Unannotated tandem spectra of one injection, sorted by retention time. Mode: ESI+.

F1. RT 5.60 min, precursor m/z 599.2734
Peak: 98.976, Intensity: 33
Peak: 112.991, Intensity: 29
Peak: 131.002, Intensity: 19
Peak: 158.996, Intensity: 57
Peak: 199.028, Intensity: 19
Peak: 275.043, Intensity: 21
Peak: 293.055, Intensity: 23
Peak: 317.178, Intensity: 100
Peak: 317.213, Intensity: 9
Peak: 553.266, Intensity: 19

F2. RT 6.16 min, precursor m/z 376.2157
Peak: 195.910, Intensity: 4
Peak: 317.178, Intensity: 100
Peak: 335.189, Intensity: 94
Peak: 353.194, Intensity: 7
Peak: 358.208, Intensity: 13

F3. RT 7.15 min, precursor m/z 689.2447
Peak: 483.164, Intensity: 8
Peak: 527.155, Intensity: 7
Peak: 539.189, Intensity: 8
Peak: 543.222, Intensity: 12
Peak: 571.218, Intensity: 100
Peak: 601.225, Intensity: 7
Peak: 602.234, Intensity: 23
Peak: 629.228, Intensity: 31
Peak: 657.219, Intensity: 22
Peak: 689.249, Intensity: 8

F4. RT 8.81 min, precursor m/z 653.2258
Peak: 91.953, Intensity: 6
Peak: 229.774, Intensity: 6
Peak: 526.057, Intensity: 7
Peak: 537.221, Intensity: 7
Peak: 559.208, Intensity: 100
Peak: 575.200, Intensity: 8
Peak: 577.218, Intensity: 19
Peak: 593.212, Intensity: 38
Peak: 603.193, Intensity: 27
Peak: 609.243, Intensity: 27

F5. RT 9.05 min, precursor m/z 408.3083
Peak: 81.019, Intensity: 66
Peak: 94.027, Intensity: 33
Peak: 150.089, Intensity: 19
Peak: 164.105, Intensity: 20
Peak: 178.120, Intensity: 16
Peak: 192.136, Intensity: 20
Peak: 206.151, Intensity: 16
Peak: 221.175, Intensity: 19
Peak: 250.177, Intensity: 100
Peak: 266.173, Intensity: 19

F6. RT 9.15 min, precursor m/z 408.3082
Peak: 81.019, Intensity: 86
Peak: 94.027, Intensity: 35
Peak: 150.089, Intensity: 15
Peak: 164.105, Intensity: 15
Peak: 178.119, Intensity: 18
Peak: 192.136, Intensity: 12
Peak: 206.151, Intensity: 17
Peak: 221.175, Intensity: 21
Peak: 250.177, Intensity: 100
Peak: 266.172, Intensity: 16

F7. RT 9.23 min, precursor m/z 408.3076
Peak: 81.019, Intensity: 100
Peak: 94.027, Intensity: 34
Peak: 150.089, Intensity: 17
Peak: 164.104, Intensity: 31
Peak: 178.120, Intensity: 18
Peak: 192.136, Intensity: 14
Peak: 206.152, Intensity: 25
Peak: 221.175, Intensity: 31
Peak: 250.177, Intensity: 100
Peak: 266.172, Intensity: 22

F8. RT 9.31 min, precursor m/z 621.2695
Peak: 137.118, Intensity: 5
Peak: 154.070, Intensity: 5
Peak: 171.830, Intensity: 6
Peak: 391.129, Intensity: 6
Peak: 447.217, Intensity: 8
Peak: 533.174, Intensity: 6
Peak: 533.254, Intensity: 19
Peak: 561.250, Intensity: 51
Peak: 593.271, Intensity: 7
Peak: 621.269, Intensity: 100

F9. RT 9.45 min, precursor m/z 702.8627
Peak: 90.977, Intensity: 56
Peak: 141.938, Intensity: 2
Peak: 158.964, Intensity: 59
Peak: 226.951, Intensity: 100
Peak: 294.942, Intensity: 4
Peak: 362.926, Intensity: 14

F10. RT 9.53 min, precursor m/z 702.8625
Peak: 82.995, Intensity: 2
Peak: 90.977, Intensity: 49
Peak: 126.006, Intensity: 2
Peak: 145.140, Intensity: 2
Peak: 158.964, Intensity: 65
Peak: 226.951, Intensity: 100
Peak: 362.926, Intensity: 12
Peak: 377.402, Intensity: 2
Peak: 430.914, Intensity: 4
Peak: 663.898, Intensity: 2

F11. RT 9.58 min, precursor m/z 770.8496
Peak: 90.977, Intensity: 50
Peak: 158.964, Intensity: 65
Peak: 226.951, Intensity: 100
Peak: 362.926, Intensity: 9
Peak: 430.914, Intensity: 5
Peak: 456.891, Intensity: 2
Peak: 495.385, Intensity: 2
Peak: 534.650, Intensity: 3
Peak: 759.368, Intensity: 3

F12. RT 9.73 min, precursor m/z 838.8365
Peak: 90.977, Intensity: 46
Peak: 158.964, Intensity: 68
Peak: 159.850, Intensity: 2
Peak: 226.951, Intensity: 100
Peak: 294.939, Intensity: 4
Peak: 318.254, Intensity: 2
Peak: 362.927, Intensity: 18
Peak: 430.913, Intensity: 9
Peak: 443.957, Intensity: 2
Peak: 444.799, Intensity: 2

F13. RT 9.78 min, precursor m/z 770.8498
Peak: 90.977, Intensity: 60
Peak: 158.964, Intensity: 65
Peak: 226.951, Intensity: 100
Peak: 294.939, Intensity: 3
Peak: 348.105, Intensity: 2
Peak: 362.925, Intensity: 14
Peak: 430.913, Intensity: 5
Peak: 454.795, Intensity: 2
Peak: 681.591, Intensity: 2
Peak: 769.290, Intensity: 2

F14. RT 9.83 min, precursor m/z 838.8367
Peak: 83.906, Intensity: 2
Peak: 90.977, Intensity: 52
Peak: 93.034, Intensity: 2
Peak: 158.964, Intensity: 71
Peak: 226.951, Intensity: 100
Peak: 294.939, Intensity: 3
Peak: 362.925, Intensity: 17
Peak: 430.912, Intensity: 10
Peak: 450.976, Intensity: 2

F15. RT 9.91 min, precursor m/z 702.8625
Peak: 90.977, Intensity: 54
Peak: 158.964, Intensity: 63
Peak: 226.951, Intensity: 100
Peak: 294.938, Intensity: 2
Peak: 362.926, Intensity: 12
Peak: 430.912, Intensity: 2

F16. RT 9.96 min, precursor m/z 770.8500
Peak: 90.977, Intensity: 53
Peak: 134.037, Intensity: 2
Peak: 158.964, Intensity: 66
Peak: 164.896, Intensity: 2
Peak: 226.951, Intensity: 100
Peak: 294.939, Intensity: 2
Peak: 362.925, Intensity: 13
Peak: 430.914, Intensity: 5
Peak: 460.445, Intensity: 2
Peak: 649.789, Intensity: 2

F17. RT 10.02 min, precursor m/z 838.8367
Peak: 90.977, Intensity: 46
Peak: 139.995, Intensity: 2
Peak: 158.964, Intensity: 66
Peak: 200.968, Intensity: 2
Peak: 226.951, Intensity: 100
Peak: 241.801, Intensity: 2
Peak: 362.926, Intensity: 20
Peak: 430.914, Intensity: 10
Peak: 527.048, Intensity: 2
Peak: 703.521, Intensity: 2

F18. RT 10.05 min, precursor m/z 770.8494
Peak: 90.977, Intensity: 48
Peak: 158.964, Intensity: 59
Peak: 226.951, Intensity: 100
Peak: 261.916, Intensity: 1
Peak: 294.938, Intensity: 2
Peak: 362.925, Intensity: 12
Peak: 430.913, Intensity: 4
Peak: 455.550, Intensity: 2
Peak: 696.219, Intensity: 1

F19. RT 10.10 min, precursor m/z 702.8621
Peak: 90.977, Intensity: 52
Peak: 158.964, Intensity: 70
Peak: 226.951, Intensity: 100
Peak: 294.940, Intensity: 2
Peak: 362.926, Intensity: 13
Peak: 430.913, Intensity: 2
Peak: 546.188, Intensity: 1

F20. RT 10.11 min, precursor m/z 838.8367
Peak: 90.977, Intensity: 47
Peak: 130.080, Intensity: 3
Peak: 158.964, Intensity: 66
Peak: 226.951, Intensity: 100
Peak: 294.225, Intensity: 2
Peak: 362.926, Intensity: 17
Peak: 430.914, Intensity: 12
Peak: 500.911, Intensity: 2
Peak: 786.517, Intensity: 3

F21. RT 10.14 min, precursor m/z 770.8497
Peak: 90.977, Intensity: 54
Peak: 91.946, Intensity: 2
Peak: 110.886, Intensity: 1
Peak: 134.006, Intensity: 1
Peak: 158.964, Intensity: 66
Peak: 226.951, Intensity: 100
Peak: 362.926, Intensity: 13
Peak: 369.452, Intensity: 2
Peak: 389.155, Intensity: 1
Peak: 430.913, Intensity: 4

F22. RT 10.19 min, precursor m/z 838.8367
Peak: 90.977, Intensity: 46
Peak: 158.964, Intensity: 67
Peak: 226.951, Intensity: 100
Peak: 294.938, Intensity: 4
Peak: 362.926, Intensity: 18
Peak: 430.915, Intensity: 10
Peak: 523.578, Intensity: 2
Peak: 530.681, Intensity: 2
Peak: 555.437, Intensity: 2
Peak: 761.554, Intensity: 2

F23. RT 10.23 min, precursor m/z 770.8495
Peak: 90.977, Intensity: 56
Peak: 158.964, Intensity: 65
Peak: 226.951, Intensity: 100
Peak: 294.939, Intensity: 3
Peak: 362.925, Intensity: 13
Peak: 430.913, Intensity: 3
Peak: 628.981, Intensity: 2

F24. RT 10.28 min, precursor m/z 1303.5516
Peak: 263.931, Intensity: 6
Peak: 453.923, Intensity: 7
Peak: 530.221, Intensity: 6
Peak: 613.175, Intensity: 7
Peak: 619.234, Intensity: 8
Peak: 629.177, Intensity: 10
Peak: 629.273, Intensity: 100
Peak: 651.259, Intensity: 32
Peak: 896.548, Intensity: 6
Peak: 1287.164, Intensity: 7

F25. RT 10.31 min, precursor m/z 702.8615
Peak: 90.977, Intensity: 51
Peak: 158.964, Intensity: 61
Peak: 226.951, Intensity: 100
Peak: 294.938, Intensity: 3
Peak: 362.926, Intensity: 10
Peak: 430.912, Intensity: 2

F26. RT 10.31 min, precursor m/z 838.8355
Peak: 90.977, Intensity: 47
Peak: 158.964, Intensity: 65
Peak: 226.951, Intensity: 100
Peak: 294.941, Intensity: 2
Peak: 337.217, Intensity: 2
Peak: 362.926, Intensity: 15
Peak: 430.913, Intensity: 9
Peak: 656.779, Intensity: 2

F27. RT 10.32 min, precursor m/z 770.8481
Peak: 90.977, Intensity: 55
Peak: 123.987, Intensity: 2
Peak: 130.881, Intensity: 2
Peak: 158.964, Intensity: 60
Peak: 226.951, Intensity: 100
Peak: 294.940, Intensity: 2
Peak: 362.925, Intensity: 13
Peak: 430.914, Intensity: 5
Peak: 692.812, Intensity: 2
Peak: 741.240, Intensity: 2

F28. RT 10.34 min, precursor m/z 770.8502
Peak: 90.977, Intensity: 48
Peak: 158.964, Intensity: 60
Peak: 226.951, Intensity: 100
Peak: 294.939, Intensity: 3
Peak: 362.925, Intensity: 15
Peak: 430.912, Intensity: 4
Peak: 431.984, Intensity: 2
Peak: 499.762, Intensity: 2
Peak: 541.982, Intensity: 2
Peak: 593.484, Intensity: 2

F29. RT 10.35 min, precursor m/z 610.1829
Peak: 91.058, Intensity: 36
Peak: 149.045, Intensity: 32
Peak: 167.055, Intensity: 16
Peak: 221.085, Intensity: 39
Peak: 239.095, Intensity: 37
Peak: 268.979, Intensity: 17
Peak: 281.052, Intensity: 17
Peak: 285.009, Intensity: 58
Peak: 299.061, Intensity: 38
Peak: 355.069, Intensity: 100

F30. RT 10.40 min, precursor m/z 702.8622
Peak: 90.977, Intensity: 50
Peak: 158.964, Intensity: 66
Peak: 226.951, Intensity: 100
Peak: 294.938, Intensity: 3
Peak: 362.926, Intensity: 12
Peak: 430.912, Intensity: 1

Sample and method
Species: Stachytarpheta cayennensis
Mass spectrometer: Q Exactive
Sample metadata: latitude and longitude as deposited: 21.59 N, 157.96 W; material: plant; method: C18 reverse phase, positive mode, Q Exactive; extract: methanol-water (4:1)
Data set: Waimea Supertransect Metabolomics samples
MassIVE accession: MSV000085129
